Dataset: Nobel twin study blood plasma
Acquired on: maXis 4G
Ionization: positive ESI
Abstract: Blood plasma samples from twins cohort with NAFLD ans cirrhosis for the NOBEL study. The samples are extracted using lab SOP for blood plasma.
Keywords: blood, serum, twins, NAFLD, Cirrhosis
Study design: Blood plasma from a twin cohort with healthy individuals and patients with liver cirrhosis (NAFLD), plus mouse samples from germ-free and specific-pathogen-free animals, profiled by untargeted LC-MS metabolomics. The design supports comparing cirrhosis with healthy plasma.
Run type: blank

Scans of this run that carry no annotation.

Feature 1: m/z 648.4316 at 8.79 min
mz: [648.4367, 277.2137, 233.1939, 321.2405, 603.4020, 121.0667, 89.0615, 631.4095, 80.9464, 147.0810, 133.0873, 234.1929, 224.9191, 233.1670]
abundance: [100, 18, 14, 7, 7, 6, 6, 6, 5, 5, 4, 4, 4, 4]

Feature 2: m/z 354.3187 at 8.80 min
mz: [331.3013, 354.3157, 332.3056, 77.0078, 313.2953, 181.1910, 97.1031, 157.0330, 211.2402, 95.0524, 250.8071, 341.0915, 345.0638, 183.2057]
abundance: [100, 42, 32, 32, 25, 20, 20, 19, 19, 18, 17, 17, 17, 15]

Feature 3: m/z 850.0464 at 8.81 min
mz: [807.9962, 809.0034, 184.0729, 850.0361, 299.9243, 245.9423, 137.9953, 422.7781, 167.0405, 175.0721, 227.9290, 236.9582, 387.9521, 125.0023]
abundance: [100, 22, 11, 9, 9, 6, 5, 5, 5, 5, 5, 5, 5, 4]

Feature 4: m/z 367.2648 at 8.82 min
mz: [367.2655, 181.0864, 188.9994, 351.0614, 237.1052, 297.8618, 365.1963, 335.7308, 135.0462, 282.0130, 300.9198, 253.1053, 95.0163, 349.2783]
abundance: [100, 15, 13, 12, 11, 11, 11, 10, 10, 10, 10, 9, 9, 9]

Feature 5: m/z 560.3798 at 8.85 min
mz: [560.3774, 133.0850, 177.1126, 148.0823, 404.2306, 321.2481, 123.0840, 232.1005, 338.2278, 459.1331, 277.2245, 209.1136, 128.1135, 135.1199]
abundance: [100, 16, 14, 14, 12, 12, 11, 10, 10, 10, 10, 10, 9, 9]

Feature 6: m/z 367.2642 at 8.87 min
mz: [367.2682, 138.9074, 163.1165, 365.2448, 96.9886, 242.8559, 291.9119, 116.9888, 224.1175, 272.9584, 197.0802, 184.0705, 229.0743, 192.8986]
abundance: [100, 13, 10, 10, 10, 9, 9, 9, 9, 8, 8, 8, 8, 8]

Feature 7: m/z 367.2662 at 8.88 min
mz: [367.2636, 193.0536, 259.1252, 309.2011, 325.8015, 212.8494, 253.1337, 80.9397, 118.0285, 160.0844, 197.0822, 312.1647, 342.8958, 84.9601]
abundance: [100, 18, 15, 13, 13, 13, 13, 12, 11, 11, 11, 11, 11, 10]

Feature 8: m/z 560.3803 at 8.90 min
mz: [560.3820, 233.1910, 515.3552, 404.2386, 403.2424, 133.0888, 165.0879, 121.0673, 113.1336, 122.0647, 177.1140, 516.3710, 362.7448, 197.0474]
abundance: [100, 20, 14, 8, 8, 7, 6, 6, 5, 5, 5, 4, 4, 4]

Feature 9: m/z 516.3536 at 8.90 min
mz: [516.3522, 471.3281, 165.0941, 271.1502, 399.2530, 277.2183, 200.0276, 386.1717, 500.3228, 402.2410, 99.1161, 124.0869, 449.0469, 121.0108]
abundance: [100, 15, 11, 9, 9, 9, 7, 7, 7, 6, 6, 6, 6, 6]

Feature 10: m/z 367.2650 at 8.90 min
mz: [367.2637, 221.1532, 82.9459, 179.0071, 327.1451, 293.8735, 219.0724, 325.1682, 350.1824, 186.8349, 207.1359, 261.0656, 327.2719, 132.0014]
abundance: [100, 21, 19, 17, 17, 14, 13, 13, 13, 12, 12, 12, 12, 11]

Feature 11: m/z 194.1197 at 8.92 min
mz: [194.1185, 135.0444, 131.0384, 133.0889, 149.0565, 170.9448, 81.0692, 130.9983, 107.0473, 146.9983, 171.9503, 138.0594]
abundance: [100, 39, 14, 13, 12, 12, 11, 11, 10, 9, 9, 7]

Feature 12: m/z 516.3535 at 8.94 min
mz: [516.3498, 359.2109, 472.3321, 165.0926, 471.3367, 121.0667, 277.2194, 494.7546, 133.0890, 235.1399, 268.0599, 468.7157, 513.8356, 449.2101]
abundance: [100, 26, 23, 20, 17, 17, 15, 11, 11, 10, 10, 9, 9, 9]

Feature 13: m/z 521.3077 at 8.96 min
mz: [521.3109, 507.4977, 175.0347, 466.0181, 371.7286, 298.0409, 165.0946, 181.1515, 507.2276, 101.0593, 315.0540, 236.1173, 518.5919, 359.2072]
abundance: [100, 19, 11, 9, 9, 8, 7, 7, 7, 7, 7, 7, 7, 7]

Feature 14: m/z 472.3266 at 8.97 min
mz: [472.3245, 315.1789, 233.1900, 165.0904, 133.0869, 295.2374, 316.1794, 121.0631, 427.3055, 123.0793, 113.1352, 219.1101, 250.9731, 253.9545]
abundance: [100, 40, 31, 27, 27, 22, 22, 20, 19, 18, 18, 18, 17, 15]

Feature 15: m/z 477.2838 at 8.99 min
mz: [477.2813, 207.0306, 442.2074, 416.2104, 265.0210, 320.1987, 173.0941, 365.0088, 193.0921, 195.0778, 321.0033, 475.3429, 240.1513, 298.9160]
abundance: [100, 18, 9, 7, 7, 7, 6, 6, 6, 6, 6, 6, 6, 6]

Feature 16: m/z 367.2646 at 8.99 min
mz: [367.2668, 270.1611, 365.1411, 308.2571, 190.1443, 299.0444, 307.0810, 365.2380, 223.1216, 357.2209, 283.8861, 237.1139, 239.1146, 199.0904]
abundance: [100, 14, 12, 12, 11, 10, 10, 10, 9, 9, 8, 8, 8, 8]

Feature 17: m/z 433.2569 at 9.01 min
mz: [433.2568, 215.0209, 239.1250, 418.2347, 316.9786, 381.1782, 320.9751, 345.2052, 258.9191, 262.9941, 292.8173, 180.9947, 320.6661, 331.2164]
abundance: [100, 10, 7, 7, 7, 6, 6, 6, 6, 6, 6, 5, 5, 5]

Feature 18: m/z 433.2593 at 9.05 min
mz: [433.2564, 431.2117, 286.9196, 413.2762, 216.0217, 391.2814, 157.0797, 375.9977, 170.0893, 293.8075, 164.9869, 398.2498, 395.1751, 99.0440]
abundance: [100, 15, 14, 12, 12, 11, 10, 10, 10, 10, 10, 10, 9, 9]

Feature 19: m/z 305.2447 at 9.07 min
mz: [305.2477, 80.9499, 93.0716, 239.1064, 276.2210, 247.0619, 95.0345, 222.9942, 246.9778, 137.9241, 226.8679, 279.8980, 111.0802, 129.1292]
abundance: [100, 21, 15, 14, 13, 11, 10, 10, 10, 10, 10, 10, 9, 9]

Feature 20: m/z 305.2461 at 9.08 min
mz: [305.2460, 80.9497, 267.0553, 276.8967, 80.0508, 303.2344, 91.0536, 289.2014, 303.1592, 137.0052, 112.0384, 255.0029, 171.0127, 107.0692]
abundance: [100, 17, 13, 13, 10, 10, 10, 10, 9, 9, 9, 9, 8, 7]

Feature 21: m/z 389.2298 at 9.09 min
mz: [184.0727, 280.0824, 375.3098, 355.3051, 327.2709, 366.0735, 146.0664, 271.1225, 233.0762, 176.9843, 182.9832, 184.9549, 313.2704, 361.0330]
abundance: [100, 69, 69, 68, 62, 60, 58, 58, 57, 55, 55, 55, 55, 55]

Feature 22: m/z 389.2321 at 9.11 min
mz: [389.2343, 149.0219, 180.1509, 368.7838, 123.0504, 178.9735, 167.0601, 109.0992, 207.0395, 233.9323, 257.0735, 332.9955, 329.2752, 368.2858]
abundance: [100, 17, 13, 13, 12, 12, 11, 10, 10, 10, 10, 9, 9, 9]

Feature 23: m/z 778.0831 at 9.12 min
mz: [693.9946, 778.0767, 185.0818, 246.9213, 184.0727, 647.5989, 693.9068, 775.0435, 223.0216, 344.8987, 736.0510, 384.1751, 695.0073, 326.7368]
abundance: [100, 17, 15, 15, 15, 14, 12, 12, 11, 11, 11, 11, 10, 10]

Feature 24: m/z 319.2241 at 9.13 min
mz: [140.8934, 115.0337, 159.0396, 154.9992, 257.2449, 269.0750, 253.0905, 89.0627, 142.1260, 80.9459, 95.0845, 201.1240, 98.9842, 247.1365]
abundance: [100, 68, 58, 55, 55, 55, 54, 51, 49, 46, 45, 45, 42, 39]

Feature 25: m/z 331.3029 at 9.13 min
mz: [331.3027, 147.0842, 131.0896, 75.0261, 313.2927, 314.2897, 77.0052, 244.9864, 80.0259, 103.0600, 218.8672, 238.2023, 127.1155, 137.0074]
abundance: [100, 34, 26, 25, 23, 18, 18, 17, 17, 17, 17, 16, 16, 16]

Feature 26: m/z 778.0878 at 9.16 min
mz: [693.9894, 736.0363, 694.9814, 184.0722, 416.8867, 367.7940, 543.5956, 84.0783, 455.3328, 561.9774, 299.0629, 443.1130, 460.7101, 561.9194]
abundance: [100, 61, 35, 28, 23, 21, 21, 19, 19, 19, 17, 15, 15, 14]

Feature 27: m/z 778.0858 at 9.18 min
mz: [693.9874, 736.0347, 694.9894, 184.0718, 246.9208, 778.0906, 421.3400, 441.2033, 99.0408, 449.9254, 690.8059, 417.2509, 482.9946, 499.9494]
abundance: [100, 32, 21, 15, 13, 13, 12, 12, 12, 12, 12, 11, 11, 11]

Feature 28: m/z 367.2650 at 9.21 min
mz: [367.2661, 212.1470, 340.8745, 301.1477, 250.8983, 201.0519, 305.2485, 223.1198, 315.0136, 343.6895, 147.1169, 201.0088, 308.2572, 122.9389]
abundance: [100, 25, 25, 22, 20, 20, 20, 19, 19, 19, 18, 18, 17, 17]

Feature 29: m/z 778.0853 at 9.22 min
mz: [693.9964, 184.0716, 561.9842, 298.9389, 132.9990, 736.0142, 123.0413, 133.0899, 226.0126, 201.1352, 135.0388, 383.1136, 389.9401, 203.9711]
abundance: [100, 39, 19, 18, 17, 17, 16, 16, 16, 16, 15, 14, 14, 13]

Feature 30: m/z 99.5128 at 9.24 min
mz: [97.0093, 87.0060, 88.0050, 96.0104, 98.0065, 96.1052, 94.0253, 83.0852]
abundance: [100, 33, 33, 26, 9, 9, 8, 4]

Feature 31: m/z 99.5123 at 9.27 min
mz: [87.0042, 97.0097, 88.0041, 96.0107, 77.9986, 88.0232, 79.0008, 85.0227, 86.9815, 79.9994, 97.0695, 89.0034, 90.9480, 98.0080]
abundance: [100, 96, 72, 42, 40, 36, 18, 17, 16, 16, 14, 13, 11, 7]

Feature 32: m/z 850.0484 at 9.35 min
mz: [808.0021, 809.0012, 850.0423, 675.9800, 810.0278, 184.0705, 471.9628, 297.9309, 543.9490, 175.9891, 299.9226, 808.8356, 828.1779, 149.0171]
abundance: [100, 14, 13, 5, 5, 4, 4, 4, 4, 3, 3, 3, 3, 2]

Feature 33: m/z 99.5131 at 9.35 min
mz: [97.0090, 87.0029, 83.9937, 82.0141, 98.0078, 94.0281, 88.0056, 96.0093, 89.0022]
abundance: [100, 18, 16, 14, 14, 12, 11, 11, 10]

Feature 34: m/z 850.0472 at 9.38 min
mz: [807.9991, 808.9984, 184.0730, 563.9661, 245.9349, 650.5917, 175.9697, 138.9656, 269.9206, 246.9200, 675.9724, 109.0316, 263.1390, 326.0952]
abundance: [100, 21, 16, 7, 5, 5, 4, 4, 4, 4, 4, 3, 3, 3]

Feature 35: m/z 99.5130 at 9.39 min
mz: [97.0100, 87.0037, 88.0052, 96.0096, 79.0002, 98.0104, 88.0257, 77.9993, 89.0014, 97.0346, 76.9054, 83.9996, 79.9976, 90.9496]
abundance: [100, 48, 47, 38, 33, 28, 15, 13, 11, 10, 7, 7, 6, 6]

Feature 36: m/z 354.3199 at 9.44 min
mz: [331.3004, 313.2913, 354.3237, 332.3161, 349.3109, 230.1377, 75.0472, 210.1534, 330.8718, 123.0474, 135.1098, 143.0880, 221.8015, 192.9137]
abundance: [100, 79, 50, 23, 14, 13, 13, 12, 12, 12, 11, 11, 11, 11]

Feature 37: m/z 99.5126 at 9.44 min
mz: [97.0106, 88.0056, 87.0049, 98.0090, 95.0245, 97.0933, 86.9821, 78.0003]
abundance: [100, 81, 59, 44, 22, 20, 14, 9]

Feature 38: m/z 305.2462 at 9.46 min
mz: [305.2447, 202.8481, 103.0741, 241.1458, 203.8798, 91.0534, 80.9472, 212.8565, 270.0625, 302.9456, 153.0028, 137.9253, 159.0073, 261.1302]
abundance: [100, 10, 9, 9, 8, 7, 7, 7, 7, 7, 6, 6, 6, 6]

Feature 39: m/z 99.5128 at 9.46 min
mz: [97.0111, 87.0049, 89.0045, 88.0043, 96.0090, 77.9998, 78.9990, 83.9954, 79.0182, 81.9424, 97.0805]
abundance: [100, 42, 23, 17, 16, 11, 10, 9, 8, 7, 5]

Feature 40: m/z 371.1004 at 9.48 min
mz: [331.3034, 95.0161, 176.9862, 85.0485, 355.0779, 359.7833, 100.0674, 268.9811, 222.8919, 369.2653, 299.0637, 332.3065, 115.0787, 147.0823]
abundance: [100, 36, 24, 21, 20, 18, 17, 17, 17, 17, 16, 16, 16, 16]

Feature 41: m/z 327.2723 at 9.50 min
mz: [77.0058, 287.0375, 95.0216, 133.9378, 281.8591, 311.2859, 117.0364, 110.9944, 309.2687, 275.1065, 115.9574, 214.8767, 293.1281, 114.0258]
abundance: [100, 24, 22, 20, 20, 19, 19, 18, 17, 17, 16, 16, 16, 15]

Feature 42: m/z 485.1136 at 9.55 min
mz: [485.1181, 310.2477, 192.9339, 223.0737, 209.1254, 270.9969, 469.2690, 211.9524, 175.0470, 179.0286, 358.0854, 469.3216, 479.2384, 259.3098]
abundance: [100, 18, 16, 15, 14, 13, 13, 12, 12, 12, 12, 12, 12, 12]

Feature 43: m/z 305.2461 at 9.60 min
mz: [305.2445, 113.0626, 303.2868, 287.1242, 145.0258, 264.1679, 303.2523, 202.8983, 97.1029, 107.0728, 239.1146, 282.9458, 295.1800, 267.1550]
abundance: [100, 8, 7, 6, 6, 6, 6, 5, 5, 5, 5, 5, 5, 5]

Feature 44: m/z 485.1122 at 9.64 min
mz: [485.1130, 224.0636, 226.0422, 299.0771, 302.0594, 227.0433, 369.2709, 298.0799, 223.0611, 225.0647, 301.0619, 173.0566, 354.2498, 192.9995]
abundance: [100, 7, 7, 6, 5, 4, 4, 4, 4, 4, 4, 4, 3, 3]

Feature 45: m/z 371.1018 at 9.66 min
mz: [331.3048, 95.0172, 355.0715, 286.0150, 266.9967, 349.3066, 77.0080, 91.0518, 369.2751, 313.2874, 279.1655, 196.9385, 113.0772, 349.2431]
abundance: [100, 45, 31, 29, 22, 22, 21, 20, 19, 16, 15, 13, 13, 13]

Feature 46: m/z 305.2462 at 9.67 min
mz: [305.2478, 76.9289, 285.1854, 107.9632, 135.0072, 212.8654, 243.2256, 186.8858, 249.0480, 75.0258, 206.8288, 100.9693, 174.9004, 268.2719]
abundance: [100, 7, 6, 6, 5, 5, 5, 5, 5, 4, 4, 4, 4, 4]

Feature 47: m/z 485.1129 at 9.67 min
mz: [485.1151, 223.0636, 299.0712, 227.0413, 225.0461, 373.1022, 300.0592, 224.0668, 301.0631, 226.0477, 209.0321, 302.0707, 357.0707, 358.0699]
abundance: [100, 13, 9, 8, 6, 5, 4, 3, 3, 3, 3, 3, 3, 3]

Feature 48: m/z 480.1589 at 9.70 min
mz: [223.0643, 225.0418, 299.0667, 300.0657, 371.0988, 298.0863, 297.0841, 355.0681, 281.0512, 207.0328, 149.0472, 151.0449, 224.0619, 283.0420]
abundance: [100, 54, 36, 30, 29, 27, 26, 21, 20, 12, 12, 12, 11, 11]

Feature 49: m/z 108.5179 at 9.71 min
mz: [87.0030, 86.0051, 95.0152, 96.0113, 97.0100, 106.0160, 105.0145, 81.0699, 106.0327, 88.0017, 91.9007, 98.0293, 85.0075, 89.0045]
abundance: [100, 58, 54, 52, 42, 42, 35, 33, 25, 24, 24, 23, 20, 20]

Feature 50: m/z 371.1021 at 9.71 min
mz: [331.3024, 313.2881, 349.3176, 119.0569, 147.0863, 332.3096, 235.1721, 77.0073, 359.4457, 85.0317, 131.0922, 149.0979, 355.0730, 359.2724]
abundance: [100, 34, 33, 22, 21, 19, 19, 19, 18, 15, 15, 15, 15, 15]

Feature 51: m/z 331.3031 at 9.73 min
mz: [331.3028, 95.0159, 147.0872, 151.1134, 313.2905, 115.0603, 107.0525, 77.0021, 167.1826, 329.2933, 143.0876, 283.0314, 123.0827, 137.0997]
abundance: [100, 35, 20, 20, 19, 18, 16, 14, 12, 11, 10, 10, 9, 8]

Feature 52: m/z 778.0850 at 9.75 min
mz: [693.9882, 184.0726, 776.3936, 737.0459, 496.4115, 243.9366, 541.9631, 564.2055, 208.9270, 385.2369, 281.0511, 248.9675, 404.0628, 614.3077]
abundance: [100, 50, 18, 16, 14, 13, 13, 13, 13, 13, 12, 12, 11, 11]

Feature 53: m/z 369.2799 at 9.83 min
mz: [369.2829, 95.0206, 355.0777, 222.0270, 224.8535, 329.1347, 367.2589, 193.0826, 359.7700, 116.9799, 119.0528, 171.0620, 349.8858, 97.1047]
abundance: [100, 29, 24, 20, 18, 17, 17, 17, 16, 15, 15, 15, 15, 14]

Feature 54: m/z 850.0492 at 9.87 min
mz: [808.0066, 808.9960, 184.0722, 850.0457, 299.9296, 248.9166, 319.9302, 245.9344, 215.9722, 675.9741, 772.2315, 810.0192, 478.3484, 339.9499]
abundance: [100, 38, 28, 24, 11, 10, 9, 9, 8, 7, 7, 7, 6, 6]

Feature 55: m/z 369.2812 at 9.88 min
mz: [95.0159, 367.2583, 182.1280, 350.7803, 119.0509, 335.2909, 77.0060, 227.0793, 307.2550, 237.1096, 240.2671, 285.0090, 319.0519, 247.0905]
abundance: [100, 76, 56, 54, 49, 49, 44, 43, 41, 40, 40, 40, 40, 39]

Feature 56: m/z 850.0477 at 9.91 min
mz: [807.9980, 808.9994, 184.0734, 246.9222, 810.0184, 808.9370, 675.9874, 232.9198, 245.9356, 175.9904, 225.9291, 565.3091, 847.6824, 173.9909]
abundance: [100, 16, 11, 6, 5, 5, 4, 4, 4, 3, 3, 3, 3, 3]

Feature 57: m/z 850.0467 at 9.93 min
mz: [808.0016, 808.9957, 184.0765, 850.0482, 227.9261, 675.9770, 809.9946, 247.9347, 269.1479, 449.9688, 807.9189, 284.0046, 391.9307, 651.3677]
abundance: [100, 27, 16, 13, 9, 8, 5, 5, 5, 4, 4, 3, 3, 3]

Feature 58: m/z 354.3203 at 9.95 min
mz: [331.3054, 354.3200, 313.2953, 332.3039, 77.0030, 131.0869, 314.2910, 117.0739, 181.1289, 147.0806, 79.0186, 125.1347, 349.3164, 99.0635]
abundance: [100, 45, 26, 20, 20, 14, 12, 11, 10, 10, 10, 8, 8, 8]

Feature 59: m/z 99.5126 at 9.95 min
mz: [97.0098, 88.0049, 78.9982, 96.0130, 89.0015, 98.0033, 87.0060, 80.9729, 94.0292, 92.9482, 76.0186]
abundance: [100, 30, 10, 9, 9, 8, 7, 7, 7, 6, 5]

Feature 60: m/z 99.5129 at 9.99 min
mz: [97.0096, 88.0046, 96.0118, 98.0092, 87.0071, 78.9991, 89.0043, 88.0243, 83.9988, 93.0022, 83.0869, 97.1219]
abundance: [100, 53, 32, 18, 12, 10, 9, 9, 7, 6, 6, 5]
